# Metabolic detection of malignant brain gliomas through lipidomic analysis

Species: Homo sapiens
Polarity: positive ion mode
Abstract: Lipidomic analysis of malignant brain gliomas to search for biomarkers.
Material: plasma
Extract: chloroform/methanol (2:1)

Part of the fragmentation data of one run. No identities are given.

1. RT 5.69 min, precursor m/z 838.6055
Product m/z	relative abundance
60.0818	3
86.0970	16
124.9999	9
184.0734	100
780.5525	16
781.5612	6

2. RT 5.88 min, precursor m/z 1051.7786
Product m/z	relative abundance
313.1806	41
314.1844	3
553.3898	100
554.3930	20

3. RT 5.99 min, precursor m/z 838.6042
Product m/z	relative abundance
60.0815	3
86.0970	18
125.0000	9
184.0733	100
185.0772	2
780.5539	16
781.5555	5

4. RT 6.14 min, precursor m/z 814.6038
Product m/z	relative abundance
60.0816	3
86.0970	16
124.9999	8
184.0733	100
185.0767	2
756.5535	15
757.5565	4

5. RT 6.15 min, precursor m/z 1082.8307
Product m/z	relative abundance
127.1122	5
327.2534	2
355.2841	8
356.2337	2
377.2657	5
521.3813	69
522.3812	11
530.4531	4
548.4652	32
549.4667	7
584.4410	100
585.4441	22

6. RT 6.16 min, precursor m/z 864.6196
Product m/z	relative abundance
60.0816	3
86.0970	19
125.0000	10
184.0733	100
185.0767	2
806.5685	20
807.5733	7

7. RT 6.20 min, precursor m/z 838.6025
Product m/z	relative abundance
60.0816	4
86.0970	17
125.0000	9
184.0733	100
185.0772	3
780.5532	19
781.5566	6

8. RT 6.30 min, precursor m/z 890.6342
Product m/z	relative abundance
86.0970	20
125.0001	9
184.0733	100
185.0769	3
832.5831	20
833.5841	8

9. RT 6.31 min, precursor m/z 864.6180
Product m/z	relative abundance
60.0816	3
86.0970	19
125.0000	9
184.0733	100
185.0770	3
806.5688	19
807.5727	6

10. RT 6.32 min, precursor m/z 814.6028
Product m/z	relative abundance
60.0816	4
86.0970	16
125.0000	9
184.0733	100
185.0768	2
756.5531	19
757.5560	6

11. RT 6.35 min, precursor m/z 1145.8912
Product m/z	relative abundance
280.2632	3
298.2743	3
320.2556	6
526.4837	3
548.4646	49
549.4681	9
584.4414	100
585.4452	17

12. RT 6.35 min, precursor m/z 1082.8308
Product m/z	relative abundance
127.1119	5
280.2634	2
298.2755	2
320.2566	3
327.2533	7
349.2343	4
355.2840	10
377.2665	8
521.3814	100
522.3849	15
548.4648	26
549.4688	5
584.4414	51
585.4457	9

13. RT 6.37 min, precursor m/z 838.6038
Product m/z	relative abundance
60.0815	3
86.0970	18
124.9999	10
184.0732	100
185.0765	2
780.5522	18
781.5519	6

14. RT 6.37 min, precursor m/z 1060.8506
Product m/z	relative abundance
74.0608	4
78.0112	7
81.0704	4
95.0860	5
97.1016	3
108.0214	13
109.1015	2
120.0213	7
262.2529	2
280.2637	3
298.2307	3
316.2403	15
334.2504	26
335.2544	2
352.2607	16
544.4504	9
562.4595	100
563.4633	21

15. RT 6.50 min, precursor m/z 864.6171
Product m/z	relative abundance
86.0970	24
125.0002	9
146.9818	10
184.0734	100
185.0773	3
621.4888	3
804.5489	4
805.5505	5
806.5689	21
807.5721	7

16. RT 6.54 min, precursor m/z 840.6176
Product m/z	relative abundance
60.0816	3
86.0970	16
125.0000	8
184.0734	100
185.0771	3
782.5686	17
783.5717	6

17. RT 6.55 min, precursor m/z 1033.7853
Product m/z	relative abundance
72.9933	3
74.9317	3
81.0702	3
86.0973	6
127.1114	6
146.9818	15
279.2474	4
355.2834	13
377.2680	6
385.0265	4
391.4617	4
453.2273	4
521.3813	85
522.3846	14
535.3962	100
536.4054	23
966.8027	5
1014.1939	4

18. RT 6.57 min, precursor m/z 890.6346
Product m/z	relative abundance
86.0969	16
124.9999	12
184.0733	100
185.0765	3
613.5176	4
832.5838	22
833.5862	8

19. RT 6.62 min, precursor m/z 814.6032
Product m/z	relative abundance
60.0816	3
86.0970	14
125.0000	9
184.0733	100
185.0768	3
756.5527	20
757.5561	6

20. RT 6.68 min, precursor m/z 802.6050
Product m/z	relative abundance
60.0816	3
86.0970	16
125.0000	9
184.0733	100
185.0769	3
744.5533	19
745.5561	6

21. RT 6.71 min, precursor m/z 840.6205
Product m/z	relative abundance
60.0816	3
86.0970	16
125.0000	9
184.0733	100
185.0767	3
782.5681	18
783.5722	5

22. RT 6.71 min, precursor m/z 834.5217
Product m/z	relative abundance
60.0815	4
67.0549	3
71.0735	3
81.0703	3
86.0970	32
87.1003	3
95.0860	2
124.9998	12
146.9818	24
184.0733	100
185.0770	16
186.0781	3
561.4905	4
583.4687	7
584.4677	3
707.4608	3
766.5352	27
767.5402	9

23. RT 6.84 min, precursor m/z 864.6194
Product m/z	relative abundance
60.0815	3
86.0970	16
125.0000	9
184.0733	100
185.0763	2
806.5687	22
807.5730	9

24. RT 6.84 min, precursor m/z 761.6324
Product m/z	relative abundance
60.0816	3
86.0970	14
124.9999	8
184.0732	100
185.0767	3
703.5741	12
704.5771	4

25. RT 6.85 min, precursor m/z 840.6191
Product m/z	relative abundance
60.0816	4
86.0970	15
125.0000	9
184.0733	100
185.0766	3
782.5691	17
783.5715	6

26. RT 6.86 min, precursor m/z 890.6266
Product m/z	relative abundance
86.0970	19
125.0000	11
184.0733	100
185.0766	3
832.5833	22
833.5864	7

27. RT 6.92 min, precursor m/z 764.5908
Product m/z	relative abundance
60.0815	3
86.0970	16
125.0000	9
184.0732	100
185.0768	7
186.0777	3
705.5809	2
706.5369	16
707.5405	5

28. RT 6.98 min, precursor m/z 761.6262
Product m/z	relative abundance
60.0816	3
86.0970	13
125.0000	7
184.0733	100
185.0771	4
703.5750	11
704.5782	3

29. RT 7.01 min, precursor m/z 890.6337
Product m/z	relative abundance
86.0970	18
125.0000	9
184.0733	100
185.0766	3
832.5845	20
833.5873	6

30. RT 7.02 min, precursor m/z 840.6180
Product m/z	relative abundance
60.0816	4
86.0970	16
125.0000	8
184.0734	100
185.0776	3
782.5686	19
783.5714	6
